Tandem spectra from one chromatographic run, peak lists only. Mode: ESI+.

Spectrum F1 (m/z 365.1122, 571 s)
93.0700 6
101.0648 8
104.0684 10
137.1373 8
163.0039 11
170.9872 8
175.0452 11
184.8915 14
185.0439 6
186.9823 6
191.0296 8
210.0970 9
218.8710 8
225.1291 7
236.8809 6
251.1602 8
252.8801 6
266.2044 7
285.1396 6
288.2260 7
318.1498 7
323.1688 9
325.2233 6
347.0971 6
363.1913 7
363.2216 7
363.2556 8
365.1122 100

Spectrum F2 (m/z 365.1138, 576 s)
95.0854 8
109.0656 10
135.0834 10
137.1355 13
140.9046 10
148.9251 9
157.9985 10
174.1112 9
178.9124 9
184.8965 7
185.8950 8
197.0812 12
223.1098 9
223.1306 7
225.1633 8
235.0807 7
237.8961 9
252.8817 7
262.1190 9
266.1282 7
274.1653 7
303.6906 10
305.1600 8
319.1454 8
323.2039 8
324.3619 8
347.1122 7
365.1122 100

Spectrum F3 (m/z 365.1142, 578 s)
81.0710 9
90.9750 7
109.1114 6
111.1181 8
123.1183 7
132.9893 7
135.0905 8
135.1136 9
163.0026 6
178.0018 6
184.8925 11
185.0534 7
192.0077 6
237.0173 7
248.0749 6
289.2584 7
295.1231 6
296.2067 6
305.0957 12
319.2148 7
322.1732 7
324.1583 8
327.2507 6
331.1966 6
331.3558 6
344.9052 6
347.1164 6
365.1129 100

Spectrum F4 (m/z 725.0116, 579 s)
87.0468 100
108.0901 31
176.0842 30
184.8918 59
200.1209 32
203.1290 69
206.1440 32
210.0813 30
270.2727 35
273.2252 30
284.8280 32
284.8901 29
299.1493 31
318.9257 30
319.2215 58
342.2155 33
365.1150 50
371.2488 31
411.2932 33
417.2472 50
436.2025 34
466.8557 32
475.3043 34
533.3483 44
564.7863 31
591.3919 32
710.4650 30
721.4859 34

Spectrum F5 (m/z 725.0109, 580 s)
84.9504 45
87.0462 92
117.0911 45
159.1493 45
175.1370 70
184.9066 42
203.1340 77
204.1345 62
224.1810 57
233.1814 57
236.8925 43
262.1813 44
284.8271 53
301.7999 48
301.9001 45
341.2023 67
359.2101 82
365.1169 43
369.8051 59
399.2472 42
417.2614 46
478.8171 50
502.7900 50
515.3074 43
533.3401 100
591.3788 65
698.4535 50
705.0113 43

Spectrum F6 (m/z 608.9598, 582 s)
107.9636 52
115.1161 58
116.1165 50
117.0926 100
120.9894 50
173.1594 53
184.8937 74
216.9452 63
226.9617 53
268.1175 53
269.8911 58
277.1532 52
284.8249 68
301.1474 96
316.1987 52
386.2062 50
389.2515 50
422.2304 48
429.2903 50
435.0292 62
450.3067 50
469.3469 50
525.3551 60
559.3866 50
588.3995 95
589.4174 58
606.3513 49
606.4052 76

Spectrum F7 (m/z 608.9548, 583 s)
87.0479 47
107.9733 48
115.1168 38
117.0927 98
123.0850 34
148.9857 36
158.0859 36
172.0947 34
173.1562 67
184.8956 100
200.9735 33
205.0520 60
213.1374 39
219.1488 39
222.0955 39
242.8517 38
252.8923 41
283.1877 36
312.2404 36
313.2099 34
323.0528 34
324.8130 37
332.2061 37
369.7958 33
373.3095 37
387.2900 60
402.2718 33
445.3160 71

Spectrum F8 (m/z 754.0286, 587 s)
85.8867 23
87.0463 100
88.9796 19
117.0929 30
158.9655 26
159.1409 19
163.0906 18
175.1357 18
200.1273 56
203.1312 60
205.1111 18
216.9270 43
232.9725 21
233.1770 34
249.1205 22
256.1121 18
261.1749 21
286.8178 18
319.2228 25
337.6947 18
372.2567 19
377.2554 19
384.7711 23
457.2825 27
469.3392 17
711.5003 18
733.9962 29
750.5268 20

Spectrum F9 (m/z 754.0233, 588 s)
87.0460 93
92.8785 47
115.0747 48
117.0979 39
118.1032 40
119.0925 38
157.1313 47
203.1307 100
219.1390 54
229.1484 87
233.1786 55
248.2081 41
255.1626 73
261.1754 99
270.1894 46
287.1947 41
321.1962 41
330.2691 43
341.1956 61
352.8076 46
417.2570 73
471.2485 38
475.2938 38
631.3997 38
649.4198 41
661.4432 48
681.8621 38
733.5063 73

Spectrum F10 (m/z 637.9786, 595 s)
115.0819 63
115.1129 71
137.0588 75
153.0552 59
158.0832 66
158.9677 61
162.9209 57
162.9995 57
173.1543 90
225.0227 73
231.2001 73
232.9152 66
267.0462 75
271.0534 78
284.8174 100
305.1050 62
312.2259 62
313.2042 60
388.2773 75
389.2572 67
441.1429 60
445.0762 60
446.7469 65
447.2975 61
468.1220 58
601.3508 62
632.6982 61
635.4239 66

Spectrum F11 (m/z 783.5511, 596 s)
87.0468 69
97.0669 20
108.0919 21
115.0772 21
117.0955 22
145.0885 43
146.0954 23
158.9743 19
184.0793 28
200.1335 32
203.1325 100
204.1324 32
255.1623 28
261.1739 23
284.9666 22
359.2096 35
360.2178 20
365.1207 25
475.3027 25
533.3414 20
591.3850 22
649.4182 26
707.4584 20
755.7277 19
762.5187 22
763.0406 20
763.5129 29
767.8583 20

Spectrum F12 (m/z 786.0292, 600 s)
87.0475 28
107.9718 10
115.0813 8
133.0919 8
145.0899 9
168.0399 8
172.0994 8
200.1218 9
203.1344 8
206.1374 8
215.9085 9
226.9561 12
261.1822 10
265.1457 9
278.2180 8
354.8085 8
365.1029 12
424.8253 9
448.3107 8
515.3307 8
533.3415 9
653.0184 8
707.4638 12
761.7930 8
763.0172 10
763.5138 8
764.5278 8
786.0332 100

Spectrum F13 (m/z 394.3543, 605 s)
90.9808 1
91.0581 1
94.0683 1
106.0695 1
108.0897 1
134.0994 20
135.1030 3
158.9699 1
172.1022 1
226.9536 1
308.2448 1
313.2158 1
322.2596 4
323.2653 4
324.2732 1
355.2535 1
394.3550 100

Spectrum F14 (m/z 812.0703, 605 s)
82.0401 25
87.0453 100
99.0945 20
117.0943 39
131.0929 21
145.0888 54
149.1043 20
175.1371 37
186.1277 22
200.1277 34
203.1329 74
223.0974 19
226.9539 24
229.1535 20
233.1813 27
261.1801 43
287.1953 29
313.1994 27
319.2156 24
341.2037 20
417.2582 28
457.2825 22
533.3372 31
707.4525 21
785.5292 20
791.5448 31
792.5480 22
807.5434 20

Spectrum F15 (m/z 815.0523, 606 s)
87.0462 8
101.0615 8
145.0885 14
159.0443 8
184.0831 13
200.1225 8
201.1239 7
203.1334 24
205.1911 7
255.1600 12
262.1723 8
286.1620 8
341.2063 17
359.2132 9
399.2375 12
417.2477 13
417.3405 8
432.9850 7
457.2888 9
458.2863 12
533.3476 9
592.3809 8
707.4559 11
778.2422 8
792.0477 13
792.5511 9
793.0330 7
815.0491 100

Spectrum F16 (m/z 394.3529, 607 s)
90.9783 21
130.9995 8
134.1007 20
145.0038 6
149.1162 7
158.0829 9
158.9672 13
163.1160 9
186.9637 7
212.9771 7
223.8936 7
224.1048 7
224.1346 9
226.9677 7
237.1202 7
239.0556 8
255.1047 7
263.1360 7
264.8608 7
282.3511 7
297.0748 9
307.3133 10
323.2712 7
325.2850 8
335.1862 8
375.2156 7
379.3070 7
394.3530 100

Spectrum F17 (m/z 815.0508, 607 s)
80.9489 5
87.0460 26
99.0844 4
101.1030 5
115.0812 4
117.0918 7
177.1222 5
186.0841 5
200.1256 15
203.1304 7
206.1430 4
210.8848 5
249.1142 5
295.1933 5
357.2125 6
365.1154 6
399.2385 7
430.2794 5
473.2791 5
474.8416 5
475.2944 7
550.6533 5
650.4364 8
689.4641 5
763.0236 5
791.5375 7
792.0467 6
815.0490 100

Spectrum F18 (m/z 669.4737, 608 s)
87.0476 9
90.9793 16
115.1117 26
116.0792 8
120.9962 11
169.2039 9
173.1586 15
175.1376 15
183.0675 10
195.1084 12
198.8873 9
199.0752 8
213.0119 8
219.1120 8
226.9557 10
311.1935 8
312.2218 7
368.8548 9
388.1043 8
457.2947 8
476.3025 9
610.4803 8
640.9288 9
661.8713 8
667.0928 7
667.4059 14
667.4728 8
669.4785 100

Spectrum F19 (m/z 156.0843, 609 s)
78.0352 13
91.0579 17
128.0625 29
129.0771 22
130.0659 8
142.0649 11
143.0736 10
145.0635 12
154.0735 18
156.0844 100

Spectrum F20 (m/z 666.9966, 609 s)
115.1118 55
117.0894 52
135.0019 56
158.9662 77
173.0235 46
173.1581 100
203.1383 53
206.9013 67
226.9540 46
231.2036 73
238.9201 50
242.9064 54
260.9444 46
295.9654 44
329.2475 44
332.2155 50
333.9787 50
365.1104 45
369.2784 49
427.3159 51
451.1935 48
495.2809 53
505.3338 60
582.3924 45
584.3945 44
585.3031 51
646.4708 50
659.4794 68

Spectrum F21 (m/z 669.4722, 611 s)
87.0475 10
99.0804 8
101.0966 8
116.1198 9
158.9696 18
173.1565 16
177.1134 8
198.0806 10
207.0914 8
225.0817 10
259.1429 8
295.1999 10
341.2544 8
360.7675 11
365.1079 23
372.1527 8
396.1497 9
441.2962 8
443.3071 8
447.3089 8
461.1537 10
471.2010 10
601.3590 8
611.9147 8
647.4568 8
667.3412 9
667.4215 24
669.4734 100

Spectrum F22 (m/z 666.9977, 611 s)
90.9801 79
115.1142 100
116.1157 53
126.8509 69
139.0741 58
173.1570 83
174.1681 69
180.9140 52
185.1361 61
226.9618 84
229.1198 51
233.1695 60
284.8218 51
286.8276 52
311.2188 59
365.1074 70
373.2426 56
394.2371 57
403.2076 51
423.2610 73
428.3062 51
444.1194 55
447.8051 57
501.3069 58
538.4716 54
559.4008 65
597.4510 54
621.4815 54

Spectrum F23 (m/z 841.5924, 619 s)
87.0455 91
97.0646 28
99.0844 27
117.0941 49
118.1054 24
173.0262 27
175.1366 57
200.1252 100
203.1328 81
229.1409 24
255.1648 32
257.1755 27
258.1775 27
261.1785 31
262.1822 26
284.7039 28
291.2243 24
319.2149 36
341.1962 43
417.2521 34
425.3124 26
475.2943 24
533.3372 46
533.3669 38
534.3466 61
591.3856 34
592.3932 29
823.5330 30

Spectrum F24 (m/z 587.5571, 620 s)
87.0623 4
101.0690 4
143.0903 5
155.1052 3
181.0905 3
185.8915 3
191.1563 4
193.0960 3
213.9760 3
216.9244 4
282.0870 4
284.9555 4
294.8892 3
305.2882 4
323.1836 3
352.8150 3
364.0636 3
450.2060 4
506.3756 5
539.2514 3
540.4708 3
554.8824 4
556.3536 3
564.3766 3
567.0054 3
569.2275 3
585.4625 3
587.5566 100

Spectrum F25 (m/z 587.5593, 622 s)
59.0785 5
80.9489 3
133.0918 4
146.1743 4
158.9664 5
165.1252 3
220.0671 4
252.8790 3
254.9935 3
273.2007 3
281.7001 3
289.0879 4
291.2313 4
306.9161 4
326.0562 6
331.2112 4
339.1977 3
353.0282 3
382.2602 4
431.3480 5
432.5213 4
471.3912 4
540.6607 3
541.4788 4
543.4443 3
583.4200 4
585.4859 6
587.5585 100

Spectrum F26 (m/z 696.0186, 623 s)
107.9656 51
117.0020 45
117.0985 45
160.9803 45
174.1641 62
195.1568 52
203.1543 48
211.0003 50
231.2190 66
233.1788 100
236.9488 60
243.9518 63
331.2274 50
341.1886 50
367.2836 43
387.2863 47
408.7632 50
423.8914 56
429.2856 44
444.3167 50
445.3139 50
458.2176 48
459.2266 50
487.3241 44
651.4849 51
660.1082 50
675.4723 44
689.8275 49

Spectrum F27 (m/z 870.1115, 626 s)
71.0165 27
71.9325 23
87.0460 100
99.0843 24
115.0772 23
133.0848 22
171.1044 24
175.1344 25
200.1238 55
203.1333 81
203.1568 26
229.1453 27
231.1673 21
233.1776 22
258.1646 24
261.1764 41
262.1774 26
287.1777 25
319.2192 34
399.2419 30
408.3368 21
457.2728 33
475.3094 36
510.3508 22
591.3779 27
649.4233 22
783.7732 24
866.6088 29

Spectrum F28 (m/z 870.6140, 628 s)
56.9016 26
87.0464 93
99.0827 24
101.0969 25
117.0952 39
157.1069 23
157.1245 32
159.1542 24
163.0015 24
175.1331 34
200.1250 60
203.1295 100
204.1340 41
216.9726 23
229.1475 40
255.1573 23
258.1690 27
261.1720 36
319.2193 35
371.2459 25
457.2745 33
475.2929 28
649.4273 30
650.4282 24
707.4709 24
850.0895 45
850.5846 25
867.5862 28

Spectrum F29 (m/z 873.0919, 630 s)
87.0429 13
115.0772 25
117.0910 11
145.0875 15
175.1375 12
200.1300 15
206.9056 13
210.0887 12
226.9574 10
227.0334 11
233.1817 14
243.1327 13
255.1585 19
258.1648 12
261.1736 13
267.0715 13
321.2248 11
364.2990 11
417.2589 30
533.3487 13
591.3940 21
708.4754 11
765.5114 15
766.4966 12
849.5844 14
850.0584 13
850.0990 13
873.0948 100

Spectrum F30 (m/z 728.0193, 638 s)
82.9480 21
115.1119 20
130.0999 25
131.0357 27
148.9486 17
157.1269 23
173.1545 39
174.1602 20
204.1326 17
205.1194 17
206.1484 26
216.9218 35
226.9511 23
249.0887 19
259.2420 17
302.2531 23
309.0158 18
327.0652 19
371.2443 20
388.0216 21
515.3477 20
627.0687 24
659.5507 19
685.4368 19
686.4476 20
723.9875 19
725.6252 19
728.0188 100

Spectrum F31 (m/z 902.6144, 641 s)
87.0453 33
88.0461 17
145.0872 20
200.1246 23
203.1331 18
261.1777 24
319.2143 23
323.1830 15
341.1975 16
359.2141 15
362.9311 17
377.0188 15
399.2403 19
415.2299 16
437.2874 17
501.3327 15
591.3919 27
628.4475 17
649.4181 26
650.0683 15
651.4324 16
865.5781 17
878.6082 22
879.0815 19
879.6533 16
880.1133 22
891.0035 17
902.6148 100

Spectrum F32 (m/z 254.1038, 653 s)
86.0656 10
87.0462 77
100.0518 10
101.0606 39
102.0701 5
111.0519 10
112.0766 42
113.0812 12
121.1048 13
122.0758 9
137.0973 7
149.1105 6
158.0819 7
167.0610 11
171.9784 10
172.1001 100
173.1013 8
182.0941 8
184.0750 8
186.1190 27
195.0807 7
204.0777 12
212.2371 11
215.1571 6
228.0757 7
235.1089 7
252.1653 5

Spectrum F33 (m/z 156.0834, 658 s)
80.0567 11
92.9930 8
111.1336 4
117.0701 4
128.0127 4
128.0660 16
141.0709 7
156.0845 100

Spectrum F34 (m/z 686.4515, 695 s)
117.0802 19
133.0421 15
145.0872 16
197.1116 19
200.1232 21
203.1525 14
205.1124 15
223.1123 15
257.7245 17
261.1740 21
279.1835 15
291.1600 14
317.0239 15
326.6521 18
360.2051 16
385.2463 15
394.2289 17
394.7461 16
415.2343 17
417.2539 31
423.2605 21
473.2693 16
475.2910 16
495.8332 16
669.9426 14
683.4525 27
684.4348 16
686.4456 100

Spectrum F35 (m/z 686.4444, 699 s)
87.0427 30
145.0904 28
158.9642 27
195.0098 40
196.1440 28
203.1232 32
217.1779 32
226.9556 34
268.9719 29
288.1688 29
290.2004 30
293.2152 28
329.1965 28
337.1315 31
394.2440 28
445.1408 33
467.4184 34
533.3263 44
568.3528 35
597.5212 31
597.8906 31
626.4142 30
632.4136 32
649.4085 29
683.9641 30
684.6214 32
684.7009 29
686.4377 100

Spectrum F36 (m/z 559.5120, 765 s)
115.8812 4
120.9841 4
132.9873 4
148.9827 6
158.8517 5
160.9733 5
161.0187 4
172.0933 5
184.9824 4
186.1115 5
191.0220 4
214.0023 4
216.9663 8
241.0478 4
289.1407 5
330.0363 5
334.2823 4
337.1304 5
339.1737 4
365.1046 4
375.9488 5
393.1696 4
473.2748 4
513.4542 6
542.5333 4
556.3622 4
557.1174 4
559.5111 100

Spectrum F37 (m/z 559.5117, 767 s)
103.0362 3
107.9659 3
139.0728 2
148.9826 7
150.9870 2
158.9633 3
174.9409 2
186.1143 2
189.0436 3
191.0303 3
220.9939 2
253.2121 2
289.1577 2
407.1982 3
412.3044 2
423.2375 4
441.6855 2
451.3251 3
453.5195 2
470.3000 3
515.3157 4
516.3219 7
518.0905 2
539.8143 2
557.2535 3
557.4216 2
557.4879 4
559.5121 100

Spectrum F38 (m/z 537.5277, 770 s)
107.9750 12
111.0034 11
117.0568 9
129.9877 11
158.9645 21
179.1968 10
209.0788 11
214.8202 11
223.0897 10
226.9495 9
243.0766 10
251.0217 9
254.0891 12
256.2610 10
273.1440 19
281.2928 31
282.2770 100
283.2806 14
293.0070 9
299.3004 44
300.3059 22
327.3372 10
425.1781 10
431.0019 12
463.1970 9
492.2819 9
535.0264 10
535.3167 34

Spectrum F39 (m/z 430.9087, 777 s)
90.9756 19
107.0824 14
124.0844 11
148.9786 12
158.9624 63
159.9660 10
159.9912 12
170.9595 10
177.0067 13
178.0755 13
197.0750 13
206.9829 21
226.9523 30
250.9806 12
257.1654 10
267.0448 15
275.1087 12
297.1027 11
316.1558 12
328.6763 12
344.2113 10
365.1035 100
365.7512 11
366.1107 10
385.2909 11
387.2820 12
429.2815 21
429.3371 21

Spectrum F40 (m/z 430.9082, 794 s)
90.9755 25
101.0598 15
110.0958 12
134.9954 11
158.9635 57
165.0203 14
194.0746 14
216.1147 10
219.1263 11
226.0659 11
226.9478 15
227.0274 11
229.0826 13
235.1332 11
268.1720 10
289.7651 12
293.0532 11
333.1151 11
337.0011 13
365.0975 100
366.1048 11
385.1405 11
411.3383 13
413.2353 12
428.3025 13
429.2712 17
429.3010 19
429.3672 12

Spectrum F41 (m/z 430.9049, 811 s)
87.0424 10
90.9749 25
109.1026 9
118.9992 11
156.9443 8
156.9842 9
158.9619 54
161.0186 11
177.0108 10
219.1015 10
226.9478 55
232.0665 10
234.0298 8
279.2029 9
281.1259 8
293.1911 9
296.1392 9
319.0398 8
361.1130 8
364.7104 10
365.0999 100
365.1585 8
370.2509 8
387.3120 15
389.3281 10
428.2936 20
429.2768 42
429.3080 12

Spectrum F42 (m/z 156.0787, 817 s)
78.0340 11
80.0494 12
103.0472 9
104.0462 9
113.0768 9
126.9850 8
127.0634 6
128.0582 22
129.0693 15
130.0860 6
131.0422 6
142.0667 9
156.0784 100

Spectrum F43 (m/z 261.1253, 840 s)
91.0539 11
96.0489 12
103.0489 13
105.0656 14
107.0502 14
109.0752 15
123.0424 11
133.0589 10
135.0404 13
135.0806 12
145.0715 15
145.0995 11
147.0854 12
156.1032 17
161.0938 16
163.0687 10
169.0859 11
179.1020 12
184.0881 11
189.0906 12
190.0893 11
204.2069 12
205.1112 12
206.1121 14
220.1649 13
228.2179 12
229.1889 12
261.1240 100

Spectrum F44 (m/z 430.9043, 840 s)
90.9733 29
107.9653 17
130.0811 12
135.0774 10
158.9610 51
161.0140 12
177.0105 17
184.8835 15
202.1386 10
213.0045 25
220.0670 11
226.9499 39
254.0951 11
255.2276 11
265.1929 10
267.0380 29
278.1136 11
286.2038 11
295.0481 10
319.1062 10
346.1604 10
365.0956 100
365.1574 13
383.2673 14
413.0095 12
428.9928 13
429.2073 17
429.2764 24

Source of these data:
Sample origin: Homo sapiens
Acquired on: maXis
Run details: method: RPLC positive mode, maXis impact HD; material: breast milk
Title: human breast milk metabolomics (positive mode)
Tags: breast milk, prenatal, drugs
